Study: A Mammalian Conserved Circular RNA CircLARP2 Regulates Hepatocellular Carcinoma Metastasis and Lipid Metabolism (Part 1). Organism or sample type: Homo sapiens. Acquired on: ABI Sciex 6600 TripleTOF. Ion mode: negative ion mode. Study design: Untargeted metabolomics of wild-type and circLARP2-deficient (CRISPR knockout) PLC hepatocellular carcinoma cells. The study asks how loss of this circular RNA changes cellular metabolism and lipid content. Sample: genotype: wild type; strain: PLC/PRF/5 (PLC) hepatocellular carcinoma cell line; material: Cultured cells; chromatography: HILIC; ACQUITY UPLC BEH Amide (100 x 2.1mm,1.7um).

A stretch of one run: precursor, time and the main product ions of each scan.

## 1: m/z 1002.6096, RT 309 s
-----
141.0168,27
305.0202,67
387.0242,72
388.0255,29
469.0249,92
470.0358,29
551.0270,100
633.0251,85
634.0366,51
715.0386,72
716.0309,34
797.0322,41
798.0441,31
961.0535,26
-----

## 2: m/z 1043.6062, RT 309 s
-----
305.0226,37
387.0242,52
388.0255,15
469.0219,53
470.0327,15
551.0270,100
552.0302,47
633.0286,78
634.0330,44
715.0311,82
716.0422,83
797.0322,24
798.0441,29
880.0289,13
-----

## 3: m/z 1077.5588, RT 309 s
-----
305.0276,54
387.0186,81
469.0249,53
470.0358,28
551.0204,100
552.0269,56
633.0286,65
634.0401,30
715.0236,67
716.0385,54
797.0441,27
879.0454,16
970.0479,16
1052.0439,22
-----

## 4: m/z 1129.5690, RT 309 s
-----
305.0226,40
387.0242,100
469.0249,67
551.0204,54
552.0468,40
633.0427,67
634.0189,40
634.0613,40
715.0537,67
716.0460,54
742.0375,67
797.0243,54
824.0381,54
906.0330,71
-----

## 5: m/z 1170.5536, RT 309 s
-----
305.0202,40
305.0325,60
387.0159,60
469.0128,40
469.0371,60
551.0337,100
633.0251,80
715.0236,60
715.0461,60
742.0605,40
797.0441,40
806.0347,40
879.0329,40
879.0621,40
-----

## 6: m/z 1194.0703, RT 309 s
-----
551.0337,5
633.0322,7
642.0331,8
715.0424,4
724.0318,12
797.0362,5
806.0467,50
866.0375,5
888.0420,29
970.0392,100
971.0591,8
1052.0348,33
1134.0610,46
1135.0408,4
-----

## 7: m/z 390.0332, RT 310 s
-----
59.0139,82
60.0155,18
61.0212,32
61.9909,11
74.0221,7
98.0307,7
116.0379,15
128.0348,7
141.0168,91
142.0215,100
143.0246,51
143.9925,7
144.0296,41
146.0518,25
-----

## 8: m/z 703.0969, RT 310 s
-----
146.0501,100
210.0358,68
211.0470,44
292.0419,32
293.0489,34
314.0208,56
315.0226,46
374.0376,24
375.0438,24
396.0240,49
397.0257,93
478.0266,31
479.0256,59
561.0266,24
-----

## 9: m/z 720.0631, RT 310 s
-----
141.0168,22
146.0467,17
210.0378,5
223.0191,9
228.0476,100
305.0226,19
310.0495,16
314.0208,5
332.0305,12
387.0242,5
392.0549,34
414.0308,25
474.0503,10
496.0425,14
-----

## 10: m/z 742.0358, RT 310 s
-----
141.0152,64
146.0433,18
223.0086,12
223.0212,42
228.0434,100
305.0226,95
310.0346,18
332.0331,36
384.0279,18
387.0159,63
392.0465,18
414.0365,94
469.0188,30
551.0403,24
-----

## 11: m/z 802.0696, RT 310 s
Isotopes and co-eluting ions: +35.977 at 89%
-----
141.0185,21
223.0170,23
228.0476,7
305.0251,86
310.0544,5
387.0242,100
392.0521,7
414.0365,11
469.0341,48
474.0564,6
496.0456,4
551.0204,11
578.0410,5
633.0215,2
-----

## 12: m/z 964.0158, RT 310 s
-----
305.0300,48
387.0242,72
389.0309,40
469.0249,100
470.0388,46
471.0233,68
551.0270,38
552.0336,28
553.0343,38
554.0460,29
634.0436,37
635.0453,45
636.0514,42
718.0402,30
-----

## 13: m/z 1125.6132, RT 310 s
-----
305.0276,21
387.0242,34
469.0249,51
551.0270,46
552.0336,26
633.0322,85
634.0330,55
715.0349,69
716.0460,60
797.0322,76
798.0441,100
879.0454,36
880.0455,48
962.0426,43
-----

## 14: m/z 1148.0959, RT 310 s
-----
387.0242,23
469.0219,27
551.0337,20
633.0322,30
634.0401,18
715.0236,12
716.0535,14
738.9900,22
797.0402,13
798.0283,12
821.0036,54
902.9944,73
985.0111,100
1067.0093,29
-----

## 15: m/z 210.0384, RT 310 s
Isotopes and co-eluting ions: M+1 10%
-----
45.9963,4
127.6423,4
128.0395,100
-----

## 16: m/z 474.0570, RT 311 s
-----
116.0348,7
141.0201,5
146.0484,100
228.0497,33
250.0336,4
-----

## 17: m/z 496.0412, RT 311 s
-----
116.0288,4
141.0151,7
146.0466,100
168.0278,11
220.0221,18
220.0346,7
228.0454,72
250.0292,14
258.0331,4
302.0188,4
332.0303,11
-----

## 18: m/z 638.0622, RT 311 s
-----
141.0201,14
146.0500,19
223.0211,8
228.0454,100
250.0359,3
302.0188,3
305.0225,5
310.0518,19
332.0303,17
392.0519,5
414.0306,12
-----

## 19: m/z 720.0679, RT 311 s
-----
141.0151,20
146.0466,23
223.0127,6
228.0475,100
229.0544,2
302.0115,2
305.0225,26
310.0543,32
332.0278,24
387.0212,8
392.0491,28
414.0277,40
474.0531,15
496.0360,11
-----

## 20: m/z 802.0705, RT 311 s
-----
141.0184,13
223.0169,15
228.0454,89
305.0201,56
310.0518,53
332.0329,26
387.0212,66
392.0408,100
414.0277,68
474.0562,87
496.0454,53
556.0518,39
578.0408,34
660.0447,30
-----

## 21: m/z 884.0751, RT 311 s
-----
228.0475,54
305.0274,55
310.0518,45
387.0240,37
392.0519,65
414.0392,72
469.0216,49
474.0623,100
496.0423,68
556.0651,86
578.0374,77
638.0513,44
660.0375,61
742.0448,20
-----

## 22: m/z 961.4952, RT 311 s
-----
141.0184,13
223.0211,8
305.0225,46
387.0240,65
388.0253,11
469.0308,100
470.0294,23
551.0301,78
552.0366,19
633.0354,77
634.0363,32
715.0345,25
716.0419,16
797.0398,7
-----

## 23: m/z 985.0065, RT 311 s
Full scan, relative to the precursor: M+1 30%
-----
305.0201,13
387.0267,25
410.9884,9
469.0277,24
492.9894,8
551.0235,12
574.9942,22
633.0248,14
634.0292,8
656.9942,61
715.0195,7
738.9935,100
821.0032,51
902.9898,12
-----

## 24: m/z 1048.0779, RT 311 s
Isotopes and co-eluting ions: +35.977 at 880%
-----
387.0240,24
469.0247,45
551.0301,26
574.9841,24
633.0212,61
656.9942,100
660.0375,67
720.0632,78
738.9896,100
742.0448,74
802.0659,33
821.0072,50
824.0377,93
906.0452,29
-----

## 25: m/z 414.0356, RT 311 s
-----
168.0351,37
220.0221,100
250.0403,37
302.0066,18
-----

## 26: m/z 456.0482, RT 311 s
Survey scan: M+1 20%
-----
45.9944,6
59.0161,4
127.0002,4
127.9950,16
128.0363,100
129.0367,2
141.0151,9
150.0128,4
210.0031,2
210.0357,98
211.0327,2
220.0138,2
232.0178,14
314.0232,6
-----

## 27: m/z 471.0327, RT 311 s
-----
59.0139,19
60.0177,2
61.0179,3
141.0168,100
142.0214,21
143.0229,43
223.0169,5
224.0253,3
225.0233,4
246.9769,3
-----

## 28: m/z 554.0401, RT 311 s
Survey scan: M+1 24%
-----
141.0151,100
142.0264,4
143.0212,3
223.0169,22
224.0295,2
305.0201,14
-----

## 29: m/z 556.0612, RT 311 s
-----
59.0139,3
141.0184,26
142.0247,4
143.0111,3
143.0229,3
146.0466,87
223.0232,3
225.0275,3
228.0475,100
250.0336,5
305.0176,3
310.0518,5
332.0355,11
414.0420,4
-----

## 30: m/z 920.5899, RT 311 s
-----
141.0168,41
223.0211,26
305.0225,86
387.0184,100
388.0253,22
469.0308,73
470.0264,22
551.0268,80
552.0267,26
633.0248,57
634.0327,34
715.0345,41
716.0457,26
797.0358,27
-----

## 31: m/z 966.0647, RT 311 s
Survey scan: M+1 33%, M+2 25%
-----
223.0211,24
305.0249,76
387.0240,97
388.0225,30
469.0216,100
474.0562,34
551.0334,62
556.0551,29
578.0374,38
633.0248,32
638.0478,39
660.0411,41
720.0557,21
742.0563,53
-----

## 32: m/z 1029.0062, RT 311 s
-----
305.0201,57
387.0240,100
388.0336,23
469.0156,46
537.0098,57
551.0268,46
633.0142,34
633.0283,46
633.0389,46
701.0065,46
715.0308,57
716.0306,34
742.0448,34
783.0114,34
-----

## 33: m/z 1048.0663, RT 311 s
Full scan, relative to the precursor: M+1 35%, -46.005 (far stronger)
-----
469.0156,19
496.0423,19
556.0485,19
578.0408,25
633.0177,31
638.0478,31
660.0411,75
715.0383,25
720.0745,39
742.0524,59
802.0739,25
824.0417,100
906.0240,31
906.0579,39
-----

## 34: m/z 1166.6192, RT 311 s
-----
305.0249,53
387.0212,71
469.0216,72
551.0334,100
633.0283,71
715.0345,100
716.0419,39
797.0477,77
879.0283,58
961.0269,52
1043.0115,40
1043.0524,49
1044.0691,46
1126.0352,54
-----

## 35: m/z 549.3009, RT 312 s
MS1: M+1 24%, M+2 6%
-----
141.0251,100
-----

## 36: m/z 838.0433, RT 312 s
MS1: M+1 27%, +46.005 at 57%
-----
141.0201,38
223.0211,27
305.0201,85
387.0240,100
388.0226,6
469.0278,72
470.0356,5
551.0334,49
552.0399,6
633.0425,38
634.0469,5
715.0346,25
716.0344,3
797.0399,8
-----

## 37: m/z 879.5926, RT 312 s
-----
141.0168,18
223.0190,16
305.0201,59
306.0295,11
387.0268,100
388.0309,33
469.0278,53
470.0295,23
551.0302,47
552.0366,26
633.0354,13
634.0363,12
715.0271,6
716.0381,5
-----

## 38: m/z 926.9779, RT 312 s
-----
141.0168,20
223.0169,17
305.0201,55
306.0221,12
387.0212,100
388.0336,23
469.0247,35
470.0325,21
551.0269,22
552.0333,22
633.0213,12
634.0328,13
716.0419,5
762.9590,5
-----

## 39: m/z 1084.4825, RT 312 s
-----
305.0201,43
387.0240,69
469.0217,67
551.0269,100
552.0267,35
633.0283,71
634.0328,26
715.0346,81
797.0319,60
798.0359,22
879.0408,56
961.0400,43
962.0422,23
1043.0615,32
-----

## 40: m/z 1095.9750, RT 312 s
-----
141.0185,31
223.0190,16
305.0274,52
387.0212,65
469.0247,92
551.0400,70
633.0354,100
715.0383,46
797.0399,22
820.9791,16
902.9941,16
984.9975,33
1066.9950,23
1067.0179,35
-----

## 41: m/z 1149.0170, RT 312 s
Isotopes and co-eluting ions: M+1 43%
-----
387.0157,8
469.0247,10
551.0269,16
633.0283,25
656.9979,8
715.0421,19
739.0012,30
797.0399,24
820.9992,63
879.0325,11
903.0068,86
961.0531,8
985.0019,100
1067.0088,26
-----

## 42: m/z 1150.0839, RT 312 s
-----
657.9995,9
715.0233,7
738.9935,17
739.9946,23
797.0438,8
821.0073,37
822.0020,65
903.0025,41
904.0078,76
905.0009,11
985.0107,31
985.9988,100
1067.0088,7
1068.0188,31
-----

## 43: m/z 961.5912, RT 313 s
-----
141.0185,16
223.0190,10
305.0225,48
306.0270,9
387.0240,66
388.0281,18
469.0278,100
470.0295,40
551.0302,66
552.0366,34
633.0319,65
634.0363,49
715.0308,24
716.0344,22
-----

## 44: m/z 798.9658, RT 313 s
-----
141.0217,48
142.0196,10
223.0188,22
224.0292,8
305.0295,100
306.0267,42
307.0280,58
387.0319,91
388.0332,58
389.0331,74
469.0334,32
470.0442,20
471.0409,63
553.0335,21
-----

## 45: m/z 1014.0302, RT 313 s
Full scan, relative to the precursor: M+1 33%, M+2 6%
-----
141.0166,60
223.0167,32
305.0271,100
306.0218,21
307.0280,27
387.0263,94
388.0277,31
389.0331,30
469.0242,47
470.0320,26
471.0226,31
551.0328,27
903.0100,46
985.0096,28
-----

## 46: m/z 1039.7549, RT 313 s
-----
141.0166,100
223.0146,50
305.0197,75
307.0181,50
387.0236,100
388.0332,50
389.0220,75
469.0181,75
470.0198,25
471.0257,50
551.0131,50
551.0328,75
633.0170,50
876.0554,50
-----

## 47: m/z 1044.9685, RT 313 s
-----
387.0208,23
469.0242,21
470.0351,19
471.0257,19
551.0262,45
552.0294,32
553.0302,67
633.0383,43
634.0392,28
635.0373,60
715.0338,38
716.0336,32
717.0341,100
799.0436,30
-----

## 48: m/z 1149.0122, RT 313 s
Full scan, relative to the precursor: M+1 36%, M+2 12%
-----
410.9822,3
656.9972,7
738.9927,28
820.9943,73
821.9971,4
902.9973,94
903.9941,5
984.9920,100
986.0110,4
1067.0077,30
-----

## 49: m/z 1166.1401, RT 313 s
-----
141.0200,15
305.0222,50
387.0263,75
469.0242,72
551.0229,77
633.0312,100
634.0321,16
715.0376,87
797.0350,78
879.0399,75
961.0303,70
1043.0513,51
1125.0299,44
1126.0435,14
-----

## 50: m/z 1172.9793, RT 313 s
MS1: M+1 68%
-----
223.0209,19
305.0197,36
387.0263,56
469.0303,33
551.0295,40
633.0276,36
715.0113,64
797.0231,27
797.0628,22
879.0191,19
926.9731,55
1008.9587,100
1090.9761,75
1172.9667,66
-----

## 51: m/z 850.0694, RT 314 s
-----
59.0171,8
141.0150,61
223.0167,39
305.0197,100
328.9799,28
387.0236,52
410.9937,81
469.0212,28
492.9920,36
574.9869,29
656.9972,26
738.9927,61
820.9984,42
821.9891,12
-----

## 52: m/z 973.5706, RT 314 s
-----
141.0183,81
223.0272,34
305.0246,100
387.0319,58
388.0305,25
469.0303,67
551.0229,34
633.0276,21
656.9863,19
738.9927,19
820.9984,21
822.0012,21
902.9762,24
903.9857,20
-----

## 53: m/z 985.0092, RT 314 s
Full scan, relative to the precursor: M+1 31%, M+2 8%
-----
410.9851,8
492.9827,7
574.9869,25
656.9935,61
657.9988,3
738.9927,100
739.9938,3
821.0024,66
822.0052,3
902.9973,13
-----

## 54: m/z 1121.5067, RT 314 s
-----
305.0197,33
306.0341,33
387.0208,33
551.0295,33
574.9801,33
656.9755,33
712.0311,33
738.9622,67
739.0156,67
762.9621,67
876.0346,67
926.9688,67
961.0608,67
1008.9408,100
-----

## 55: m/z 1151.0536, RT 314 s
-----
739.0195,9
739.9977,10
740.9918,17
820.9863,24
821.9891,15
823.0005,48
903.0226,17
904.0152,18
905.0083,75
985.0052,19
986.0110,24
987.0040,100
988.0328,9
1069.0051,28
-----

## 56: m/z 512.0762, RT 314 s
-----
59.0149,5
99.0096,3
102.0541,17
141.0150,29
147.0672,3
184.0607,100
223.0251,5
266.0690,8
-----

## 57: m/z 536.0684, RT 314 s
-----
59.0160,7
102.0555,7
126.0565,15
126.9985,72
141.0150,100
184.0531,22
208.0588,29
209.0043,7
223.0167,15
223.0272,7
291.0123,22
305.0149,7
-----

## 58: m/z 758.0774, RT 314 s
-----
141.0183,51
184.0607,53
223.0209,23
266.0575,48
305.0223,83
307.0305,14
348.0628,100
387.0347,34
388.0278,17
390.0343,10
430.0651,74
469.0304,14
471.0288,10
512.0609,17
-----

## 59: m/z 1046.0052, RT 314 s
-----
387.0154,28
469.0274,34
551.0330,43
552.0229,40
553.0403,56
554.0320,39
634.0394,35
635.0410,56
636.0364,55
715.0303,32
716.0451,43
717.0343,57
718.0430,100
800.0411,52
-----

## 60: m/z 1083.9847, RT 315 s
-----
141.0167,17
223.0188,14
305.0247,48
387.0237,80
469.0244,77
551.0297,100
633.0314,94
634.0394,11
715.0415,93
716.0526,9
797.0392,79
879.0527,60
961.0436,59
1043.0562,35
-----

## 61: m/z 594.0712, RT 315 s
-----
59.0128,2
102.0584,4
141.0167,49
184.0588,100
223.0209,15
266.0598,25
305.0247,9
348.0602,16
-----

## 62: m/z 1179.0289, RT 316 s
-----
141.0182,33
223.0207,20
305.0195,56
387.0233,100
388.0301,16
469.0269,68
551.0324,85
633.0342,73
715.0295,77
797.0344,41
879.0475,34
961.0382,27
1043.0549,24
1125.0668,18
-----

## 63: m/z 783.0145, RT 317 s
-----
127.0032,11
141.0166,33
209.0042,13
223.0166,19
291.0050,67
292.0030,8
305.0270,73
373.0078,100
374.0016,8
387.0235,71
455.0194,62
456.0150,8
469.0241,32
537.0123,24
-----

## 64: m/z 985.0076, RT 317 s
-----
410.9907,7
492.9857,8
574.9867,23
656.9970,60
657.9987,3
738.9925,100
740.0013,4
820.9981,63
822.0009,3
903.0013,14
-----

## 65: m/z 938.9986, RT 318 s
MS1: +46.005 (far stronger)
-----
387.0235,52
446.9805,86
447.0251,40
469.0211,36
528.9706,52
551.0361,25
610.9857,100
612.0594,31
612.0837,25
633.0205,25
692.9891,54
714.9285,25
774.9709,25
796.9595,25
-----

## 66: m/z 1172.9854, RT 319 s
-----
305.0270,2
598.9414,2
633.0311,3
680.9389,3
715.0300,2
762.9426,6
844.9447,21
926.9473,47
927.9615,3
1008.9675,96
1009.9809,9
1090.9620,100
1091.9786,7
1172.9810,62
-----

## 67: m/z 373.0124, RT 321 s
-----
45.0012,9
59.0161,25
127.0002,100
127.9998,5
128.0363,2
141.0152,56
291.0702,2
-----

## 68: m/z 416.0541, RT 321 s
-----
59.0128,13
88.0388,79
89.0225,7
127.0018,13
141.0168,75
170.0484,100
171.0209,7
223.0170,7
-----

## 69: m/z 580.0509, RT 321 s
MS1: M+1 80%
-----
59.0118,9
88.0415,9
141.0185,100
170.0099,4
170.0466,82
171.0264,17
223.0233,17
252.0553,17
253.0221,4
280.9827,4
305.0226,4
334.0408,13
334.0665,4
334.0999,4
-----

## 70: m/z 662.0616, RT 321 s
-----
141.0168,99
170.0429,71
171.0264,19
198.9729,9
223.0212,34
252.0419,34
280.9803,9
305.0226,55
334.0460,100
335.0251,9
362.9893,14
387.0103,19
416.0546,23
630.9656,19
-----

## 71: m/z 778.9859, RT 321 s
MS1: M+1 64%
-----
59.0139,17
141.0168,43
223.0149,12
252.0486,12
288.0026,17
305.0251,23
328.9727,12
368.9677,17
387.0186,17
410.9885,100
450.9738,23
492.9865,29
532.9929,100
614.9908,71
-----

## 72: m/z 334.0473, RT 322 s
-----
59.0150,56
88.0428,100
141.0185,38
170.0502,38
-----

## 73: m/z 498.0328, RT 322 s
-----
59.0118,7
88.0401,21
89.0225,7
141.0185,40
142.0198,7
170.0447,100
171.0228,7
252.0441,7
-----

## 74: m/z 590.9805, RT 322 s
-----
59.0128,4
141.0185,100
170.0392,4
181.0140,3
223.0191,42
246.9814,5
263.0114,18
284.0459,3
285.0604,4
305.0177,35
328.9931,14
345.0185,19
367.0430,4
387.0241,9
-----

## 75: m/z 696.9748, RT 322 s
-----
141.0168,100
223.0191,25
263.0046,17
305.0226,48
328.9804,42
345.0133,25
368.9757,33
410.9857,73
450.9708,25
492.9802,17
532.9669,17
532.9766,33
591.3051,17
680.9436,33
-----

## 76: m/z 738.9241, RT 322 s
-----
246.9792,2
328.9804,25
410.9857,100
492.9865,25
574.9944,11
-----

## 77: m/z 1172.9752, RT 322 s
-----
141.0168,5
305.0177,2
387.0269,3
469.0218,2
762.9554,9
844.9501,21
926.9744,53
1008.9645,100
1009.9288,3
1009.9645,6
1090.9543,95
1091.9431,7
1092.0081,6
1172.9634,78
-----

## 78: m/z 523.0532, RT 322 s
-----
59.0171,32
114.0544,65
141.0200,65
154.9944,32
195.0401,32
195.9989,32
196.0639,81
277.0370,100
277.0627,65
278.0623,32
328.9826,32
328.9979,65
329.9901,32
410.9909,48
-----

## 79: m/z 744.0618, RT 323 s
-----
141.0184,52
170.0446,29
223.0188,29
252.0416,22
305.0198,100
334.0508,42
387.0265,99
387.0403,22
416.0485,57
417.0407,14
498.0437,29
608.9731,14
690.9860,14
712.9615,22
-----

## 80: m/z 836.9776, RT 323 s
-----
141.0184,31
223.0272,18
305.0223,96
328.9851,22
387.0210,66
410.9824,97
469.0426,27
492.9829,100
551.0330,53
574.9837,95
590.9526,18
613.0647,18
633.0314,30
656.9902,51
-----

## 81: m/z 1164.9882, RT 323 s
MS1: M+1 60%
-----
387.0265,24
469.0213,24
633.0314,27
656.9866,24
739.0006,24
797.0433,35
821.0147,71
836.9789,26
902.9850,100
918.9438,24
918.9736,48
985.0100,91
1000.9855,83
1082.9713,26
-----

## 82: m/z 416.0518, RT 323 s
-----
59.0160,19
88.0031,5
88.0400,24
89.0224,5
89.0277,5
141.0200,100
143.8423,5
157.0162,5
170.0427,43
171.0226,5
386.2059,5
-----

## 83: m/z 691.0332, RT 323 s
-----
116.9751,28
141.0134,17
170.0427,6
198.0679,6
198.9707,28
223.0230,11
280.9824,73
305.0223,17
362.9756,100
363.0854,11
387.0182,11
444.9836,57
526.9691,22
548.9734,11
-----

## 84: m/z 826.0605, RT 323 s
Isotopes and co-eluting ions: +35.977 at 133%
-----
141.0117,100
223.0105,33
305.0149,100
334.0559,100
387.0210,100
416.0370,100
416.1029,33
434.9306,33
469.0366,67
498.0218,33
498.0594,100
580.0488,67
580.0725,67
794.9698,67
-----

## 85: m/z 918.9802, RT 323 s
-----
305.0272,13
387.0265,27
410.9824,40
469.0244,13
493.0047,39
551.0231,21
574.9871,58
590.9526,13
633.0279,13
656.9938,100
672.9694,33
738.9968,51
754.9725,28
836.9830,17
-----

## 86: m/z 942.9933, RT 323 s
-----
141.0184,75
223.0168,31
305.0198,24
387.0182,39
532.9761,24
574.9770,39
614.9728,76
614.9972,68
656.9938,39
696.9827,100
738.9891,41
762.9547,39
778.9859,73
860.9743,39
-----

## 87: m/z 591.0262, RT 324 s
-----
59.0149,3
141.0167,100
181.0081,3
223.0189,32
246.9789,9
263.0134,19
284.0622,3
285.0459,3
305.0247,25
328.9903,28
345.0129,23
367.0669,3
387.0237,5
410.9853,3
-----

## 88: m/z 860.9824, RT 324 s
-----
59.0149,12
141.0167,71
223.0168,58
246.9834,12
305.0272,30
387.0210,24
410.9824,24
450.9584,16
492.9891,38
532.9794,58
574.9837,37
614.9728,100
696.9827,63
778.9859,16
-----

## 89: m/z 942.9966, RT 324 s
-----
141.0200,62
305.0198,25
387.0293,21
410.9881,21
532.9664,27
574.9871,21
614.9867,50
680.9539,24
696.9864,100
739.0159,22
762.9586,33
778.9310,21
778.9820,78
860.9867,36
-----

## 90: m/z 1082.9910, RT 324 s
-----
387.0265,27
551.0264,21
633.0279,17
656.9758,26
715.0266,21
739.0006,96
754.9841,37
820.9987,100
836.9667,50
879.0444,16
902.9977,87
918.9694,76
985.0056,17
1000.9589,27
-----

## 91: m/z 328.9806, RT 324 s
-----
59.0160,100
141.0217,86
164.9690,9
164.9799,9
165.0737,9
185.0553,9
246.9767,9
-----
